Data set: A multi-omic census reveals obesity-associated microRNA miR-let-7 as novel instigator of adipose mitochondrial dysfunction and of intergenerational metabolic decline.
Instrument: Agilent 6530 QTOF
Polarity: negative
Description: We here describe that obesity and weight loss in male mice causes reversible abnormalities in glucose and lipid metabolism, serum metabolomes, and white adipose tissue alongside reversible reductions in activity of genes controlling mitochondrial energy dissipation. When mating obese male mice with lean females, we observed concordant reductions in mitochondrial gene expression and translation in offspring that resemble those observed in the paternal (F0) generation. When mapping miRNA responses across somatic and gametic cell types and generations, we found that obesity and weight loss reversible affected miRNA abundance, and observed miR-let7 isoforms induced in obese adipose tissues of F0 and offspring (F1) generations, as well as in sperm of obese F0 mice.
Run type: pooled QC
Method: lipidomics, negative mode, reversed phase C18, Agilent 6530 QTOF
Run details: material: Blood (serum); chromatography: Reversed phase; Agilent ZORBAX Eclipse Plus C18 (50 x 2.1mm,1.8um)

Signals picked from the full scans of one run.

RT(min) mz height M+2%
7.76 965.998 1.3e3 -
7.77 744.629 1.8e3 100
7.77 812.668 1.3e3 -
7.78 668.606 2.2e3 -
7.78 195.081 1.4e3 -
7.79 718.611 1.5e3 -
7.79 297.080 1.3e3 -
7.79 520.907 1.2e3 -
7.79 709.650 3.3e3 -
7.79 309.174 2.5e3 -
7.79 983.007 1.8e3 -
7.79 796.630 1.6e3 -
7.79 325.181 1.1e3 -
7.80 311.168 1.5e3 -
7.80 423.138 1.2e3 -
7.80 171.097 1.1e3 -
7.81 305.215 2.5e3 -
7.81 121.030 2.1e3 -
7.81 742.648 2.0e3 -
7.81 320.999 1.8e3 -
7.81 160.974 1.6e3 -
7.81 221.000 1.4e3 -
7.81 130.944 1.4e3 -
7.81 134.048 1.3e3 -
7.81 772.660 1.3e3 -
7.81 444.984 1.3e3 -
7.81 485.003 1.3e3 -
7.82 715.623 2.7e3 -
7.82 155.027 1.4e3 -
7.82 269.245 1.3e3 -
7.82 832.621 1.3e3 -
7.82 284.266 1.1e3 -
7.83 1010.756 2.4e3 35
7.83 415.305 1.3e3 -
7.83 241.214 1.3e3 -
7.83 423.143 1.1e3 -
7.83 986.757 2.8e3 -
7.83 447.029 1.2e3 -
7.84 155.000 2.3e3 -
7.84 101.004 1.8e3 -
7.84 305.157 1.5e3 -
7.84 367.357 1.3e3 -
7.84 381.223 1.1e3 -
7.85 203.027 1.5e3 -
7.85 238.996 1.2e3 -
7.86 403.004 1.6e3 -
7.87 656.891 1.6e3 -
7.87 352.209 1.2e3 -
7.88 738.656 2.6e3 27
7.88 337.230 1.7e3 -
7.88 656.877 1.6e3 -
7.88 669.004 1.4e3 -
7.88 319.229 1.2e3 -
7.88 657.776 1.2e3 -
7.88 233.026 1.2e3 -
7.90 234.976 1.3e3 -
7.94 440.998 1.4e3 -
7.94 710.021 1.2e3 -
7.95 283.030 1.9e3 -
7.95 464.013 1.8e3 -
7.95 684.977 1.2e3 -
7.96 223.140 2.3e3 -
7.96 134.045 1.2e3 -
7.98 220.999 1.5e3 -
7.98 179.056 1.3e3 -
7.99 197.047 2.2e3 -
7.99 202.029 1.2e3 -
8.00 238.997 1.4e3 -
8.01 283.032 1.9e3 -
8.01 288.012 1.3e3 -
8.01 340.126 1.2e3 -
8.02 155.029 1.3e3 -
8.03 765.623 1.3e3 -
8.03 181.068 1.1e3 -
8.04 301.005 1.2e3 -
8.05 159.076 1.5e3 -
8.05 225.016 1.5e3 -
8.05 430.157 1.2e3 -
8.06 421.152 1.8e3 -
8.06 447.033 1.5e3 -
8.07 723.667 1.5e3 -
8.07 101.018 1.4e3 -
8.07 202.031 1.3e3 -
8.07 523.001 1.1e3 -
8.07 499.035 1.1e3 -
8.07 340.123 1.4e3 -
8.07 873.025 1.4e3 -
8.08 366.995 1.3e3 -
8.09 220.997 1.7e3 -
8.09 179.056 1.4e3 -
8.09 195.083 1.2e3 -
8.09 401.140 1.1e3 -
8.10 722.663 2.6e3 -
8.10 113.070 2.5e3 -
8.11 217.122 2.6e3 -
8.11 448.999 1.7e3 -
8.11 301.009 1.2e3 -
8.12 705.615 1.6e3 -
8.12 365.029 1.4e3 -
8.12 757.668 1.2e3 -
8.13 826.625 1.8e3 -
8.14 138.019 1.6e3 -
8.14 695.003 1.4e3 -
8.14 806.994 1.1e3 -
8.14 726.957 1.1e3 -
8.15 756.667 2.2e3 -
8.15 664.624 2.2e3 -
8.15 421.157 1.8e3 -
8.15 397.228 1.3e3 -
8.15 301.006 1.3e3 -
8.15 423.130 1.2e3 -
8.15 649.011 1.1e3 -
8.17 155.000 2.6e3 -
8.17 786.672 1.4e3 -
8.17 806.648 1.4e3 -
8.17 277.181 1.7e3 -
8.17 240.094 1.2e3 -
8.18 223.140 2.2e3 -
8.18 269.246 1.3e3 -
8.18 692.649 1.3e3 -
8.18 146.969 1.2e3 -
8.19 1012.772 3.4e3 -
8.19 754.678 1.2e3 -
8.20 724.646 2.5e3 -
8.20 725.643 1.9e3 -
8.20 710.650 1.3e3 -
8.20 219.008 1.3e3 -
8.21 113.070 2.4e3 -
8.21 150.998 1.6e3 -
8.21 520.908 1.5e3 -
8.22 233.030 1.4e3 -
8.22 401.135 1.3e3 -
8.22 202.034 1.2e3 -
8.22 988.773 3.1e3 -
8.22 340.122 1.3e3 -
8.22 375.176 1.2e3 -
8.22 325.184 1.2e3 -
8.23 749.610 2.4e3 -
8.23 720.644 1.2e3 -
8.24 283.035 2.1e3 -
8.24 277.185 1.7e3 -
8.25 155.003 2.5e3 -
8.25 701.020 1.5e3 -
8.26 203.025 1.6e3 -
8.26 352.212 1.2e3 -
8.27 401.133 1.4e3 -
8.27 283.030 2.6e3 -
8.27 365.029 1.5e3 -
8.27 301.010 1.2e3 -
8.27 225.015 1.1e3 -
8.28 219.004 1.6e3 -
8.28 430.155 1.1e3 -
8.29 297.080 1.6e3 -
8.29 121.031 1.5e3 -
8.30 220.997 1.6e3 -
8.30 203.027 1.4e3 -
8.30 134.046 1.2e3 -
8.31 305.215 2.3e3 -
8.31 417.034 1.6e3 -
8.31 269.090 1.5e3 -
8.31 1015.797 1.3e3 -
8.31 499.168 1.2e3 -
8.32 1038.784 1.1e3 -
8.32 197.051 1.8e3 -
8.32 447.031 1.4e3 -
8.32 381.224 1.2e3 -
8.33 341.109 2.2e3 -
8.33 1015.790 1.2e3 -
8.34 454.118 1.6e3 -
8.34 423.135 1.3e3 -
8.36 276.991 2.7e3 -
8.36 155.000 2.3e3 -
8.36 181.070 1.4e3 -
8.36 155.030 1.3e3 -
8.36 174.002 2.1e3 -
8.36 311.166 1.2e3 -
8.36 151.000 1.1e3 -
8.37 101.000 2.3e3 -
8.37 523.002 1.2e3 -
8.38 179.056 1.6e3 -
8.38 159.076 1.5e3 -
8.38 824.659 1.5e3 -
8.38 477.467 1.4e3 -
8.38 288.018 1.2e3 -
8.39 750.625 1.4e3 -
8.39 233.030 1.2e3 -
8.40 697.651 2.7e3 -
8.40 113.071 2.6e3 -
8.40 526.987 1.3e3 -
8.41 253.030 1.5e3 -
8.41 441.000 1.3e3 -
8.41 531.000 1.8e3 -
8.41 794.648 1.7e3 -
8.41 197.962 1.5e3 -
8.41 681.649 1.3e3 -
8.41 744.992 1.1e3 -
8.42 567.008 1.5e3 -
8.43 202.030 1.4e3 -
8.43 746.642 1.3e3 -
8.43 299.143 1.2e3 -
